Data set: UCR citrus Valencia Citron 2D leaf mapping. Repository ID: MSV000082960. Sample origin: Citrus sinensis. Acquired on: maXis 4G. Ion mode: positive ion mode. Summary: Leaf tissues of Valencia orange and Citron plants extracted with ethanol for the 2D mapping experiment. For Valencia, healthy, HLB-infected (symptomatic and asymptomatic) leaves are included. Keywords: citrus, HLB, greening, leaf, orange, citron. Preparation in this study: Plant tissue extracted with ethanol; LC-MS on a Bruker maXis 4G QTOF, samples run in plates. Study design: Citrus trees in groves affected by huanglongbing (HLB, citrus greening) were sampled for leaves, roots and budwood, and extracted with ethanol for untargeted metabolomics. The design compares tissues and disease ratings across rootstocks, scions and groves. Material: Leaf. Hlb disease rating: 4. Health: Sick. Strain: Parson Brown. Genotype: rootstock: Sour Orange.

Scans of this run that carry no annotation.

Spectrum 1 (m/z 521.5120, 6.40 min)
98.9844 6
149.1395 8
168.0031 9
184.0730 100
186.9949 9
265.0796 7
266.9047 6
274.1549 6
347.8555 7
394.8530 7
395.4818 11
428.8506 7
433.9492 8
439.1183 14
454.7817 6
454.9381 9
456.3282 10
456.4899 6
457.8024 6
457.8374 8
458.8222 9
459.0944 8
461.9935 8
462.9754 6
463.3575 7
480.8819 10
495.8225 7
498.4954 28
498.7539 7
499.2069 8
500.4866 6
507.4583 8
510.5059 15
518.3295 41
519.0211 9
519.3211 15

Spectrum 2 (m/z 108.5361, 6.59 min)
87.0050 21
88.5190 7
96.0077 11
98.5112 100

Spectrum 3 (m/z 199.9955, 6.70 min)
90.9468 39
125.0022 60
131.1670 43
138.9541 36
141.9609 25
156.0181 42
157.9993 68
158.0297 43
158.9584 28
159.9469 35
175.9722 35
176.0095 75
176.9722 29
177.0100 26
182.9640 36
185.0428 100
194.0536 33
194.9901 28

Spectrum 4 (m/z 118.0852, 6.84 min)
76.9280 8
118.0868 100

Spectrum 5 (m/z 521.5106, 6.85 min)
184.0742 100
185.0809 8
272.0521 4
366.7145 5
381.4030 4
427.8327 7
441.9510 4
480.7438 4
498.4957 10
507.5056 7
507.5358 6

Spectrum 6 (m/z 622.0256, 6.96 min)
122.9846 7
137.1288 8
185.9452 9
229.0363 12
243.9361 10
329.1414 7
333.9421 12
351.9523 13
355.2902 12
360.3820 13
372.8605 9
374.8213 9
383.8007 10
412.0013 8
419.7859 8
422.1644 8
455.7741 8
467.8322 8
483.4496 11
488.7192 11
496.7874 10
499.3379 14
499.4899 8
507.8280 9
523.3560 12
534.0858 9
539.9984 23
555.1965 10
555.7123 15
556.1467 8
558.0135 10
562.7785 8
573.9662 12
597.7637 9
603.5977 8
622.0295 100

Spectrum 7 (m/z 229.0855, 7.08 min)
119.0406 5
120.9740 4
131.0461 4
147.0334 3
156.9700 5
158.0784 6
159.0431 6
163.0419 5
163.9443 5
167.0246 8
167.9568 8
173.0970 7
175.0401 18
176.0388 5
181.9521 4
185.9887 7
186.9541 13
187.0338 7
187.0512 9
187.9594 4
187.9875 7
188.0440 4
197.0487 5
201.0547 6
204.9680 12
205.9720 5
211.1733 4
213.0600 9
214.0295 4
214.0636 9
222.8837 4
229.0824 100

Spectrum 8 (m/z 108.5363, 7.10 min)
86.0105 8
87.0011 11
89.5060 7
97.5120 18
98.5111 100

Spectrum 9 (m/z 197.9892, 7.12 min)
79.0561 12
97.0121 7
114.9762 4
115.9590 8
125.0030 17
138.9501 13
139.9518 9
140.9611 4
146.9599 14
151.9800 10
156.9622 16
157.9824 7
158.0002 9
158.9615 14
170.9653 8
174.9715 100
175.9711 9
176.0117 16
176.0408 12
176.9810 18
180.9687 9
192.9843 31

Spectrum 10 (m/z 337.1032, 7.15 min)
119.0204 7
192.9545 7
195.9161 5
230.9224 6
233.1545 9
233.8918 9
234.9536 5
275.9914 7
281.0934 6
281.1333 8
283.0247 6
287.8850 6
297.9055 10
298.8998 3
299.0989 8
299.8847 8
308.8436 6
308.9103 10
309.9143 6
319.2592 4
328.9193 6
337.1048 100

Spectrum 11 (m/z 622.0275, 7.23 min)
164.9564 7
206.9622 7
232.8992 8
248.9877 6
282.1389 6
287.9482 7
311.0337 7
317.3770 8
331.9517 7
344.8076 6
358.8345 7
380.3874 7
381.0264 7
421.3479 9
435.8059 8
455.9911 12
459.5208 8
460.5441 7
461.7561 6
475.5659 9
489.3041 8
504.8022 10
513.2934 6
513.4291 9
517.6717 7
528.4913 7
532.7698 7
538.0295 6
540.0095 15
548.2346 8
556.2735 8
558.0198 6
570.2478 9
619.4413 9
620.2108 11
622.0283 100

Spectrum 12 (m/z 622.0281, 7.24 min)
226.9764 7
317.9977 10
333.0579 6
365.1141 8
369.9005 10
382.8478 6
405.0431 7
412.0334 8
414.9662 6
415.3532 8
430.7576 9
450.3444 11
468.8301 7
471.3456 7
475.1499 7
476.2862 9
477.8308 7
484.8265 6
485.0349 7
485.3042 12
493.9942 7
496.7693 7
497.8197 15
498.7975 6
511.9562 7
516.2952 8
517.1125 11
540.0038 6
546.3121 6
553.2048 10
577.0038 8
578.5391 8
606.1066 9
611.9492 8
620.4258 9
622.0253 100

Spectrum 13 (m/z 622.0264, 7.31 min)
182.9707 8
215.1233 9
217.9645 8
245.9321 10
259.0970 9
265.2346 11
287.9354 9
324.1481 8
329.8867 8
349.3601 8
380.8598 8
411.7772 13
434.4750 12
448.1752 8
448.7793 8
470.4745 8
471.7971 8
472.4637 13
477.9859 7
488.8194 14
495.4724 9
498.3170 8
498.8407 8
501.0978 8
539.2679 8
540.0158 9
547.0130 10
550.2302 11
558.0217 20
578.5153 9
579.7511 8
593.4783 10
599.2761 11
613.7170 8
620.2761 10
622.0295 100

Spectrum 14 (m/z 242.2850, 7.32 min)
129.0456 5
131.0480 17
159.0307 7
178.9966 3
180.9980 5
183.1144 6
189.0246 3
189.0552 6
201.0483 5
206.9722 7
215.0269 6
219.0755 10
227.0753 6
230.9328 7
242.2810 100

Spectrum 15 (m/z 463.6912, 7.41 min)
84.0489 8
91.0572 7
130.0505 59
143.1026 7
177.0342 21
178.9340 10
257.1755 7
282.1096 18
329.8836 8
330.3894 9
344.1308 7
357.1393 7
377.3725 8
383.1553 17
396.1600 7
400.8905 10
403.1478 7
410.1462 7
419.2986 9
419.4518 14
425.1608 7
425.4824 8
425.6621 8
426.6879 14
433.6873 8
443.1247 8
447.6703 10
454.6992 9
455.1699 20
459.0645 7
459.2179 22
460.2183 12
461.0124 8
461.8975 7
463.6938 100

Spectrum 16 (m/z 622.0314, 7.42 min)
208.9674 8
292.8271 8
305.1616 10
309.3572 8
318.8679 9
348.0773 10
353.1960 9
363.1429 8
365.1263 8
368.1234 9
389.8383 7
393.9741 7
398.7802 7
413.9805 11
428.8327 11
434.3076 9
443.6886 9
456.7526 9
459.8324 8
466.8802 11
467.8096 8
477.9833 15
484.0202 10
497.3231 8
522.9121 10
527.0344 8
529.7979 13
534.2642 10
540.0155 15
547.7808 8
553.5055 11
555.0013 12
558.0179 8
593.0241 8
619.0356 8
622.0244 100

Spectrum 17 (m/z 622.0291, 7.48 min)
143.0717 8
145.0024 9
225.9634 7
277.2119 9
287.9486 8
298.0428 8
315.0408 11
332.1139 7
336.3134 8
347.7868 8
356.1017 8
357.0097 8
423.2589 9
436.8391 7
442.3248 10
464.8727 11
469.7635 11
477.9657 13
495.7983 15
499.2690 7
500.8936 10
505.2164 8
512.8063 8
515.8338 8
518.8175 7
540.0397 12
544.3300 10
559.4449 10
580.1187 8
586.1074 11
587.2955 9
603.7474 8
607.1456 8
617.1006 14
619.3812 10
622.0296 100

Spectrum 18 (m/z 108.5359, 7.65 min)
77.9883 56
87.0082 87
96.0041 100
97.0042 49
105.0170 46

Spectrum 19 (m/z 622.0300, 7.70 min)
228.9080 11
236.9399 10
251.9468 8
283.9880 8
287.9489 9
331.9632 13
352.0173 6
352.9399 15
364.8745 7
394.8904 7
405.8342 9
449.8701 7
455.9830 7
460.3188 8
463.3200 7
474.8278 11
475.2711 9
475.9927 10
477.9847 12
484.8617 11
486.7799 7
491.8613 7
495.8337 7
502.5896 7
515.9289 8
525.0846 8
539.9969 7
540.8572 14
544.1011 7
546.9911 8
553.8099 10
558.0190 7
573.8077 10
603.7928 12
619.4027 7
622.0225 100

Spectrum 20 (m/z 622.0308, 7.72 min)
155.9899 15
215.9167 8
218.0997 9
247.9352 11
274.9325 11
281.9017 9
291.2326 9
329.9668 23
388.8667 11
393.9715 8
403.8440 9
411.8359 8
431.1012 14
436.3258 10
446.8579 9
456.8188 10
467.8274 10
471.2608 8
478.0016 8
490.0679 8
498.5205 10
513.0167 9
514.5148 10
525.6031 9
525.7891 8
531.1870 10
539.6590 10
543.8997 9
556.7842 10
556.8271 8
567.7078 8
571.5823 10
577.5282 8
587.2934 8
591.7578 8
622.0248 100

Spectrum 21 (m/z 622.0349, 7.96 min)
129.0414 11
187.0063 12
210.8752 11
250.9240 10
274.9694 12
284.1648 12
301.8990 10
307.9112 10
337.1098 10
338.0901 9
352.1290 13
367.1996 14
368.8916 11
389.6722 10
393.9550 11
396.8557 13
410.9042 12
418.7638 12
418.8282 11
439.8506 11
441.3144 13
479.1679 11
485.2287 10
489.3129 13
516.4144 17
524.8051 11
536.1048 11
540.0112 9
557.9026 9
566.0007 9
574.1280 13
580.0334 10
588.5648 12
591.9942 11
594.1516 12
622.0289 100

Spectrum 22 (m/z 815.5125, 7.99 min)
133.0813 3
177.1156 2
184.1098 2
227.1257 2
257.1351 2
274.1396 2
276.1204 3
291.2139 2
292.2296 3
313.2756 2
322.0277 2
340.0205 2
464.9698 2
478.2775 2
480.7706 2
544.1837 2
552.8772 2
554.7082 2
555.2311 2
563.7701 2
598.1175 2
606.1259 2
629.1261 2
632.5335 2
658.6785 3
709.7384 2
725.9067 2
729.3899 4
729.4424 2
739.1046 2
743.4094 2
753.6989 2
795.9696 2
811.5525 5
812.5557 3
815.5112 100

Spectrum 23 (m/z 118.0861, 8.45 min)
108.0132 8
118.0853 100

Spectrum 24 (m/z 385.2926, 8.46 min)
133.0677 3
158.9713 3
165.9760 2
214.9308 3
229.0832 5
230.9288 4
243.1113 4
254.8710 5
267.1054 3
276.3475 2
288.9379 2
292.1711 4
295.8737 5
299.0854 4
300.9098 4
303.0523 3
309.9156 4
313.0779 3
316.3646 4
324.8747 4
331.0802 4
332.8907 4
334.8742 4
336.7320 5
339.8807 4
343.2227 2
343.3853 3
344.8547 4
346.9381 3
356.8421 4
359.9959 4
364.9065 5
378.8758 2
382.7242 6
385.2888 100

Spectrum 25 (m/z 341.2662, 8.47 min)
163.0763 4
193.0160 5
203.1771 4
213.9188 3
218.9156 4
237.8814 4
254.9153 5
256.1963 4
281.0725 2
281.2415 5
286.9087 10
294.9477 7
301.1730 3
310.3709 4
311.8496 8
318.3905 6
323.9120 4
329.8788 4
330.3856 6
339.1070 5
339.1819 6
339.3698 6
341.2643 100

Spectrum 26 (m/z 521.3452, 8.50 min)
135.0035 3
142.0611 11
174.9543 4
240.0060 5
253.8029 3
258.9074 3
301.1333 4
367.8695 5
376.9301 7
380.8347 4
389.8513 4
392.1590 4
395.4873 3
397.8934 3
398.0624 4
403.0475 4
404.8581 3
409.1939 4
418.8216 4
421.2321 5
432.7983 5
438.1383 4
461.7785 4
465.8274 5
469.1839 3
469.3560 6
486.8705 6
487.7960 4
495.8112 3
498.4926 19
500.8350 5
502.2841 5
507.4956 15
508.0050 5
518.3565 7
521.3433 100

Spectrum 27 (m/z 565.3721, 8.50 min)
139.0736 6
186.0873 5
326.1654 8
331.9021 6
340.1082 4
342.8536 5
349.1481 5
382.3407 4
387.8452 4
392.0802 6
399.3412 5
410.3875 5
413.8229 4
415.9425 6
420.8105 5
426.8285 4
429.7918 6
436.4738 5
442.8418 6
446.3154 6
447.0376 5
449.4712 5
449.8311 8
461.4714 5
470.9267 9
479.3254 6
483.2973 5
500.1029 5
500.2422 6
501.5898 5
527.7898 5
528.7986 8
560.2983 7
562.2828 5
562.4133 5
565.3693 100

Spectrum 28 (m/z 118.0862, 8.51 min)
76.9325 19
118.0872 100

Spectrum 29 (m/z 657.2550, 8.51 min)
212.1321 7
321.8834 9
441.1978 8
442.1968 14
468.1798 12
483.2721 7
484.9687 9
495.1726 9
496.1756 14
510.3127 7
513.1825 10
527.7910 7
553.7332 8
564.7864 9
569.2329 27
570.2423 8
571.2276 9
571.2767 10
588.5362 7
597.1823 9
597.2335 45
598.2152 13
598.2417 16
599.2436 18
601.2509 9
614.4073 7
627.2524 7
642.7689 8
653.4210 28
653.5199 8
654.2984 13
654.4297 100
655.3104 14
655.3494 8
655.4373 29
657.2629 52

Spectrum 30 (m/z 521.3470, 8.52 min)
89.0606 7
90.9781 8
145.0702 8
161.0918 13
190.0948 6
226.9290 6
234.0531 8
241.9269 12
246.9197 8
267.0772 7
300.8684 6
347.0041 7
351.8136 6
363.7731 6
368.0894 6
374.4462 8
395.9062 6
405.8404 8
405.8617 7
407.2569 6
427.3288 7
429.0242 7
429.8746 10
436.3364 7
436.8530 6
475.8802 7
480.7863 12
482.4937 8
498.4525 16
498.6596 8
498.9891 14
507.4657 8
507.5034 12
508.5131 8
509.9827 10
521.3447 100

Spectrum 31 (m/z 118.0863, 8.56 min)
94.9394 5
118.0858 100

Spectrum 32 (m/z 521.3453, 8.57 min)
155.0641 6
180.0189 6
183.0430 8
224.8624 7
243.1157 6
247.9398 6
256.9636 7
292.1848 5
297.0404 6
315.1629 7
319.8900 7
331.1713 6
343.3308 6
350.8732 6
356.8355 5
358.3422 6
378.2804 12
388.8533 6
390.0467 8
394.9470 8
412.8372 5
421.2460 5
428.8188 5
446.8433 6
454.6724 6
461.8215 5
461.8640 7
481.5237 5
495.4102 9
498.4937 9
502.4468 8
505.5128 6
507.4913 18
508.4863 7
518.9983 7
521.3488 100

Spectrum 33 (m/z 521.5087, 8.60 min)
168.9842 63
210.1168 78
248.9169 53
284.9369 63
288.0972 49
292.9247 61
338.8306 84
358.8047 53
377.3244 67
378.2906 49
381.1983 65
383.7601 51
386.4747 57
391.8509 61
394.8464 61
404.4990 53
412.7629 47
424.7950 63
425.1094 51
427.3316 49
440.3597 49
445.9031 71
448.7692 76
449.8378 90
450.8254 57
454.9147 47
468.8060 51
469.3289 57
475.0026 100
480.6566 53
498.4992 47
501.3607 51
507.5010 96
518.8182 51
519.0258 61
519.3337 59

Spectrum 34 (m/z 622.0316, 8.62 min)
79.8763 12
97.0672 10
125.9929 11
198.1317 9
225.1599 9
315.3517 11
329.8858 13
334.1072 10
340.1186 10
398.6855 14
415.7452 14
431.9817 11
435.9798 12
437.8588 10
442.7806 10
464.4752 11
482.8786 11
486.1920 10
488.7648 9
490.1950 10
498.3050 12
502.4221 17
507.7915 10
515.8080 10
516.7928 12
517.0065 10
525.8248 10
529.9810 10
547.8290 10
557.5089 10
583.9431 14
593.2292 10
599.1876 14
605.2424 16
620.4359 12
622.0277 100

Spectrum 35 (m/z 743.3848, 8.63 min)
89.0605 4
108.0530 3
175.0982 3
190.0946 3
204.9347 3
243.1593 3
354.1223 3
377.1260 3
389.1088 4
390.1138 3
431.8413 3
448.7722 3
471.8615 3
472.2839 3
477.3131 3
503.8007 3
516.6262 3
527.8074 3
568.6693 3
576.7700 3
584.9835 4
610.0576 3
641.7283 3
644.2700 3
673.6955 3
674.7007 3
681.0202 3
683.8771 5
699.9229 3
715.5194 3
722.3372 3
738.3647 3
739.4202 6
740.4302 5
741.4257 4
743.3806 100

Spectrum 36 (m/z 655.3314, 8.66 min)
147.0473 7
186.0796 2
232.9798 2
257.1329 1
281.8925 2
302.2494 2
302.9282 1
313.2846 2
335.8590 2
341.0292 1
342.3579 1
380.7957 2
390.8607 2
394.7805 1
399.0410 1
399.8968 2
402.8348 2
438.4803 2
455.2569 2
485.2760 2
487.9034 2
494.8069 1
507.4483 2
512.9703 2
529.7835 1
531.1238 2
552.2521 2
580.7885 1
621.3979 1
623.5369 2
637.3358 3
652.3749 5
653.2953 2
653.3676 3
653.4212 15
655.3329 100

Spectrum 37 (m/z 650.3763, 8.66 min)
133.0862 14
145.0647 5
147.0477 50
148.0403 5
155.0582 5
189.0976 15
191.0727 34
221.0857 10
233.1252 6
235.0988 7
239.0924 14
240.0908 7
250.1555 5
262.2238 6
263.1123 6
361.3393 6
393.2220 6
397.8164 6
453.2534 17
455.2502 7
461.2336 8
467.3172 6
497.8125 5
506.8176 7
515.7811 7
525.8080 5
527.8326 6
532.7829 7
533.1435 6
547.4311 7
585.7491 5
612.4849 6
621.7305 5
626.0757 6
648.4711 7
650.3792 100

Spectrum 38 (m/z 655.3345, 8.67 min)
99.9870 1
103.0205 2
147.0446 3
217.9955 1
236.1103 1
240.0944 1
242.0935 1
284.2305 2
338.1096 1
382.9951 1
403.9901 1
416.8279 2
421.8268 1
440.7286 1
448.2638 1
455.1745 1
457.2631 1
467.8269 1
485.1960 1
497.8012 2
519.3273 1
540.2939 1
542.7321 1
549.7418 1
550.2945 1
590.2051 1
590.7990 2
626.3921 2
626.5989 1
635.3420 1
638.9710 1
640.2958 2
652.3511 3
653.3752 4
653.4178 4
655.3342 100

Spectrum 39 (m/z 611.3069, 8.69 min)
133.0871 1
147.0412 2
148.0540 3
230.0462 1
270.9196 1
280.1186 1
331.3506 1
353.8650 1
381.2079 1
409.2303 3
410.2297 2
411.2267 4
413.8657 1
429.4182 2
436.8558 2
443.8868 1
448.8097 1
450.3286 1
464.0002 1
470.8670 1
478.6772 1
480.3047 1
489.3113 1
496.8059 1
500.9915 1
517.7830 2
535.0231 1
536.0096 1
549.9560 2
555.7262 1
558.9357 1
562.7778 1
575.5231 2
608.3428 2
609.3864 5
611.3077 100

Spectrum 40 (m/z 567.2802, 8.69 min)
117.0717 1
117.9976 1
119.0183 1
145.0673 1
147.0421 1
149.0453 2
181.0883 1
188.9185 1
220.9342 1
241.0911 1
259.0920 1
265.1096 1
272.0220 1
330.8045 1
333.8612 1
334.3273 1
348.9922 1
372.9608 1
389.3420 1
392.8422 1
400.3266 1
417.3348 1
454.7584 1
462.7470 1
465.2504 2
470.7987 1
473.3266 1
515.2847 1
523.0267 1
536.8063 1
539.6134 1
547.5277 1
548.4949 1
564.3173 1
565.3732 8
567.2808 100
